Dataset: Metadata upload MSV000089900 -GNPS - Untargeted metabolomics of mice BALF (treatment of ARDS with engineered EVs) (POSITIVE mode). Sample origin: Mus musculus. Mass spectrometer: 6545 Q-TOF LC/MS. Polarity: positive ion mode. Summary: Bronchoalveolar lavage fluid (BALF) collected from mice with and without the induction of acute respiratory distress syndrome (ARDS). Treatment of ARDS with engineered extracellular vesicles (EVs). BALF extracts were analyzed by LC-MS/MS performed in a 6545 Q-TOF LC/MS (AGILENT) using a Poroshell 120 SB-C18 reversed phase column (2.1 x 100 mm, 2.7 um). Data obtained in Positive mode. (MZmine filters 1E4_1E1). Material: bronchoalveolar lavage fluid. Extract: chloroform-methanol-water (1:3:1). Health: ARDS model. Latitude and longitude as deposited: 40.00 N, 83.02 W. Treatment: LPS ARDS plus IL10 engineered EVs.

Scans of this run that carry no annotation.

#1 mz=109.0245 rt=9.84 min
73.9058 = 2.6
74.9311 = 1.2
76.9279 = 21.5
79.0127 = 5.8
92.9829 = 12.7
94.0278 = 5.4
99.9531 = 1.9
105.0046 = 6.4
109.0248 = 100.0

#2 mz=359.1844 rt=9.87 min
218.0995 = 0.8
294.8356 = 1.4
337.1707 = 0.7
350.8274 = 1.1
351.1999 = 4.6
359.1843 = 100.0

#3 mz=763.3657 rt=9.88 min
69.8899 = 1.0
682.0917 = 7.6
717.2380 = 1.1
717.3579 = 15.3
718.3650 = 1.0
720.1667 = 1.0
721.3851 = 7.0
748.5618 = 1.0
751.4460 = 5.7
751.4993 = 1.2
752.5099 = 7.7
752.8406 = 4.9
755.3773 = 6.3
759.7689 = 7.5
759.8577 = 7.8
759.9863 = 2.3
761.6873 = 7.8
763.3646 = 100.0

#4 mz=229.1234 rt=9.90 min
71.0494 = 48.7
84.9585 = 8.0
113.0208 = 16.8
165.0602 = 11.0
185.1123 = 7.4
211.9517 = 26.1
229.1214 = 100.0

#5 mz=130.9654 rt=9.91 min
56.9654 = 4.5
73.0651 = 13.4
84.9602 = 100.0
98.9366 = 7.3
101.0411 = 24.4
102.9958 = 5.9
113.0251 = 3.4
120.9799 = 6.2
130.9646 = 23.6

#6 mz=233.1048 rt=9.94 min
55.0161 = 35.0
81.9574 = 33.8
83.0149 = 26.5
83.0842 = 45.8
88.9812 = 50.8
99.0474 = 44.8
105.0130 = 35.8
113.0612 = 31.0
133.0088 = 96.6
141.0566 = 53.6
143.0731 = 79.4
147.0422 = 29.6
149.0400 = 43.5
159.0318 = 28.1
177.0345 = 61.2
187.1000 = 84.4
201.8919 = 31.2
233.1065 = 100.0

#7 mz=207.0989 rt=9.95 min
84.9582 = 3.5
98.9729 = 2.6
107.0071 = 14.3
131.0020 = 9.3
151.0322 = 7.9
151.1113 = 4.8
160.9915 = 11.1
161.0241 = 0.8
161.1316 = 0.8
175.0078 = 6.0
188.9895 = 4.7
191.0130 = 5.4
191.1303 = 8.7
207.0986 = 100.0

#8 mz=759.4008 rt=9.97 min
459.0323 = 4.7
540.8532 = 2.9
582.5040 = 2.7
629.6976 = 5.7
672.8107 = 7.1
694.8876 = 5.7
742.7031 = 7.1
745.2988 = 7.1
749.4347 = 3.4
752.7254 = 7.2
753.1808 = 7.0
753.4116 = 4.3
756.1218 = 7.0
756.8882 = 7.1
757.2624 = 7.0
757.6118 = 7.3
757.8346 = 4.6
759.4031 = 100.0

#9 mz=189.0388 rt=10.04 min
73.0663 = 44.9
74.9308 = 9.0
82.9792 = 24.3
84.9607 = 58.9
85.0041 = 2.2
88.9644 = 7.8
100.9426 = 21.5
112.9759 = 16.1
115.0255 = 19.7
115.0410 = 7.4
127.0046 = 36.6
130.0763 = 9.9
144.9379 = 34.2
145.9030 = 100.0
145.9467 = 4.2
157.0003 = 62.6
170.9353 = 68.4
171.0572 = 18.3

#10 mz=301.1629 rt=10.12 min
81.0685 = 12.5
84.0528 = 4.4
97.1005 = 4.5
123.0275 = 4.1
161.0940 = 23.0
185.0735 = 8.6
188.9852 = 7.8
202.9990 = 7.4
209.0481 = 12.9
215.0359 = 5.0
227.0584 = 18.0
232.9754 = 7.6
243.0763 = 9.4
245.9662 = 5.4
269.1353 = 100.0
283.0834 = 4.3
283.1303 = 3.6
301.1645 = 38.5

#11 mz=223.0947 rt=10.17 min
81.0660 = 26.4
84.9600 = 33.0
86.0939 = 20.2
95.0486 = 43.7
126.0565 = 13.2
128.0280 = 30.2
146.9614 = 31.3
147.0394 = 41.7
154.9568 = 16.1
160.9088 = 23.5
160.9712 = 32.2
172.9311 = 11.9
176.9948 = 29.1
177.0208 = 21.5
191.0111 = 27.9
191.0348 = 12.9
191.1054 = 77.1
223.0923 = 100.0

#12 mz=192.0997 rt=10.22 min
56.9656 = 10.6
81.9498 = 21.5
84.9611 = 100.0
100.0044 = 46.8
127.1716 = 11.3
127.9558 = 4.8
128.9648 = 29.7
131.0347 = 17.4
131.9739 = 19.5
142.9568 = 54.3
142.9851 = 5.3
150.0793 = 12.9
162.9341 = 21.5
164.1475 = 12.8
174.0921 = 17.5
176.8923 = 16.0
179.9115 = 7.6

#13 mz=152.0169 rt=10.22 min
55.0544 = 4.8
135.9382 = 2.8
152.0166 = 100.0

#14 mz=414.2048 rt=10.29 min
89.0581 = 25.0
100.9901 = 33.0
102.0667 = 14.2
141.0930 = 14.6
187.0290 = 13.5
215.0602 = 17.7
233.0700 = 100.0
259.0878 = 13.5
278.1006 = 17.5
303.1118 = 17.3
345.9052 = 13.8
348.1620 = 19.1
350.2185 = 17.2
370.1743 = 24.0
373.0515 = 15.1
392.2047 = 28.8
392.6847 = 26.1
414.2039 = 65.6

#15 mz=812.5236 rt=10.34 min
113.0179 = 5.5
652.0176 = 8.2
666.9991 = 8.4
714.5369 = 8.5
731.8820 = 6.8
749.7283 = 8.3
786.0203 = 8.3
790.1665 = 6.9
808.1075 = 8.7
808.7114 = 7.3
808.8864 = 5.3
809.4738 = 8.6
809.7751 = 7.9
810.3594 = 7.4
810.4763 = 8.6
810.7864 = 9.3
810.9936 = 8.9
812.5210 = 100.0

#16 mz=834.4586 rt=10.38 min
147.0781 = 2.7
727.6127 = 8.0
727.9045 = 8.0
769.5731 = 2.0
774.5928 = 7.8
800.4932 = 2.6
821.5149 = 8.0
826.8553 = 7.9
827.7219 = 2.8
827.7769 = 2.5
828.5313 = 3.0
831.4636 = 2.8
832.4692 = 3.0
832.7878 = 8.0
832.8693 = 6.5
834.4579 = 100.0

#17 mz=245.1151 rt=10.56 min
119.0757 = 23.7
135.0893 = 18.1
138.0443 = 17.2
157.0465 = 18.2
165.0184 = 20.8
169.0324 = 13.5
175.0069 = 13.6
176.8931 = 20.0
177.0465 = 26.2
180.9648 = 15.8
183.0097 = 15.5
195.0721 = 62.0
197.0723 = 29.4
201.0763 = 31.9
209.0481 = 100.0
213.0855 = 94.4
227.0832 = 27.4
233.1826 = 14.2

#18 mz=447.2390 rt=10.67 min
133.0839 = 1.2
218.1033 = 1.2
240.1114 = 1.9
388.6588 = 0.7
439.2183 = 0.7
439.2556 = 4.2
447.2375 = 100.0

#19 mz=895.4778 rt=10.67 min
709.9271 = 0.9
728.0987 = 4.8
728.2134 = 0.9
754.1202 = 0.8
754.2784 = 4.9
756.4813 = 0.7
860.2330 = 4.8
864.5848 = 2.6
865.9368 = 4.4
889.8470 = 4.7
889.9851 = 0.7
890.1004 = 0.8
890.6229 = 4.8
892.1832 = 4.8
892.8188 = 4.9
893.5663 = 0.8
893.9250 = 4.7
895.4774 = 100.0

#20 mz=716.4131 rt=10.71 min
582.8038 = 15.1
593.6108 = 14.8
615.0081 = 15.0
656.3633 = 14.9
660.5950 = 14.9
692.7839 = 14.7
696.6027 = 15.1
699.3282 = 15.0
700.2419 = 14.8
703.7898 = 14.9
707.4261 = 15.1
707.5639 = 17.1
711.5662 = 15.1
713.3320 = 15.0
713.8922 = 29.9
714.2336 = 37.3
714.8616 = 15.7
716.4119 = 100.0

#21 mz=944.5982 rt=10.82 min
169.0839 = 1.0
502.3540 = 2.3
537.4922 = 1.8
547.3396 = 1.0
621.3702 = 2.5
711.0378 = 2.3
720.6693 = 0.9
834.0583 = 2.4
863.0598 = 3.7
867.8929 = 3.6
892.7942 = 2.9
935.0365 = 5.7
940.5775 = 1.2
941.7023 = 2.5
941.7776 = 4.5
942.8173 = 3.6
942.8922 = 2.2
944.5994 = 100.0

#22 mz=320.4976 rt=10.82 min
57.0310 = 15.2
89.0610 = 31.2
100.9921 = 15.6
145.0161 = 12.9
174.0724 = 35.0
187.0310 = 25.1
189.0408 = 16.3
196.0841 = 41.2
218.1027 = 100.0
233.0687 = 45.6
240.1146 = 13.4
262.1281 = 96.9
277.1056 = 32.8
284.1409 = 24.1
286.0385 = 12.3
302.1564 = 33.7
305.8220 = 48.3
306.1466 = 36.8

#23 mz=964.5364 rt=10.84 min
586.7349 = 2.8
765.2312 = 3.6
765.5283 = 2.7
853.3911 = 5.7
875.8950 = 3.8
903.2290 = 5.7
907.5231 = 2.7
911.0027 = 5.9
911.1204 = 2.3
926.1918 = 5.7
932.2356 = 5.7
936.9574 = 5.8
949.0904 = 5.7
961.3235 = 5.7
961.9439 = 5.8
962.3774 = 5.7
962.6113 = 5.0
964.5358 = 100.0

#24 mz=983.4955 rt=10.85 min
776.7345 = 6.6
777.4549 = 6.6
807.3409 = 6.5
810.8496 = 6.5
824.7136 = 6.5
895.3683 = 6.5
937.4891 = 8.8
977.9897 = 6.5
979.6999 = 6.5
979.8615 = 6.7
981.2080 = 6.9
981.2823 = 9.3
981.5798 = 13.4
981.6697 = 8.9
981.7421 = 6.9
981.7811 = 6.6
981.9507 = 6.8
983.4995 = 100.0

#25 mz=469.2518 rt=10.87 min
133.0859 = 2.2
166.0913 = 2.9
430.8285 = 3.3
451.0752 = 0.9
461.2674 = 6.5
461.7574 = 1.4
464.2862 = 1.0
469.2523 = 100.0

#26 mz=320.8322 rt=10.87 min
73.0254 = 16.2
89.0604 = 41.5
151.1106 = 5.1
173.0448 = 7.7
189.0464 = 7.2
196.0877 = 100.0
208.9091 = 4.4
218.0988 = 37.6
233.0700 = 8.2
235.0684 = 14.5
240.1132 = 10.2
241.0591 = 6.9
262.1176 = 4.6
271.1337 = 22.7
277.0939 = 26.8
287.9571 = 6.4
302.8820 = 7.5
303.1125 = 20.8

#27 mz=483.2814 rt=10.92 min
59.0476 = 2.7
67.0153 = 11.4
73.0644 = 2.1
87.0431 = 3.0
89.0604 = 100.0
91.0770 = 2.6
122.0637 = 3.5
123.0806 = 3.5
133.0862 = 39.6
144.0781 = 19.8
166.0905 = 7.3
177.1122 = 18.1
178.1129 = 2.9
188.0975 = 2.3
221.1368 = 3.7
464.2496 = 3.0

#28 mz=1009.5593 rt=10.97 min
731.6175 = 2.6
780.7531 = 3.1
851.1176 = 2.9
851.2082 = 0.7
856.5651 = 2.1
859.5167 = 2.9
914.1468 = 2.8
927.4827 = 1.1
931.4094 = 2.9
1003.8776 = 2.7
1007.1655 = 2.1
1007.7555 = 2.0
1007.9337 = 2.9
1008.0503 = 6.2
1009.5585 = 100.0

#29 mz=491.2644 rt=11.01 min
89.0598 = 1.1
177.1094 = 1.2
254.0557 = 1.0
311.1642 = 1.0
320.1862 = 0.9
329.1754 = 2.3
473.1714 = 0.6
483.2813 = 4.6
483.7895 = 1.6
491.2640 = 100.0

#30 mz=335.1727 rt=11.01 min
89.0614 = 23.5
90.0640 = 9.9
135.0405 = 5.5
145.0129 = 11.5
166.0781 = 7.9
218.1057 = 14.7
233.0720 = 39.1
240.1161 = 4.0
247.0899 = 8.0
249.1126 = 27.3
257.0495 = 7.8
262.1224 = 21.2
277.1003 = 7.6
284.1445 = 9.9
289.1338 = 15.8
303.1129 = 8.3
306.1563 = 12.3
335.1742 = 100.0
